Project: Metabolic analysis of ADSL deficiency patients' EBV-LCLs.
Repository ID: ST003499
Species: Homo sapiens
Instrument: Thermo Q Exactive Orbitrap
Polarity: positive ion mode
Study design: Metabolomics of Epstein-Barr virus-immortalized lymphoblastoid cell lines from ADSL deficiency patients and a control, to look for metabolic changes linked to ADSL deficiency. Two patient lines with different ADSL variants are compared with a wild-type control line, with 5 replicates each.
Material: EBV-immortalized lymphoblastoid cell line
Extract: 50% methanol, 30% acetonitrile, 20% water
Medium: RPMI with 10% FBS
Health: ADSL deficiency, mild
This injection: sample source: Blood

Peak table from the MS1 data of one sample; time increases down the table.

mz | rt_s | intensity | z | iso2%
188.128 | 632 | 7.3e4 | - | -
76.039 | 633 | 6.0e5 | - | -
426.047 | 633 | 4.2e5 | - | -
103.955 | 633 | 2.4e5 | - | -
432.068 | 633 | 1.1e5 | - | -
177.055 | 633 | 1.0e5 | - | -
228.269 | 633 | 1.0e5 | - | -
162.984 | 633 | 9.8e4 | - | -
206.140 | 633 | 8.7e4 | - | -
254.139 | 633 | 8.3e4 | - | -
270.181 | 633 | 8.2e4 | - | -
117.091 | 633 | 8.1e4 | - | -
116.107 | 633 | 7.9e4 | - | -
187.999 | 633 | 7.3e4 | - | -
113.071 | 633 | 7.2e4 | - | -
220.082 | 634 | 7.1e5 | - | -
233.915 | 634 | 4.3e5 | - | -
235.913 | 634 | 4.0e5 | - | -
637.134 | 634 | 2.4e5 | - | -
193.095 | 634 | 2.0e5 | - | -
427.154 | 634 | 1.6e5 | - | -
186.113 | 634 | 1.3e5 | - | -
154.086 | 634 | 1.3e5 | - | -
158.173 | 634 | 1.1e5 | - | -
181.122 | 634 | 1.1e5 | - | -
125.084 | 634 | 1.1e5 | - | -
199.180 | 634 | 1.0e5 | - | -
280.165 | 634 | 9.9e4 | - | -
297.148 | 634 | 9.5e4 | - | -
244.079 | 634 | 9.1e4 | - | -
174.076 | 634 | 8.8e4 | - | -
156.066 | 634 | 8.2e4 | - | -
118.082 | 634 | 8.0e4 | - | -
212.104 | 636 | 5.9e5 | - | -
374.037 | 636 | 3.7e5 | - | -
98.984 | 636 | 2.9e5 | - | -
193.134 | 636 | 2.0e5 | - | -
333.169 | 636 | 1.9e5 | - | -
461.139 | 636 | 1.6e5 | - | -
369.005 | 636 | 1.4e5 | - | -
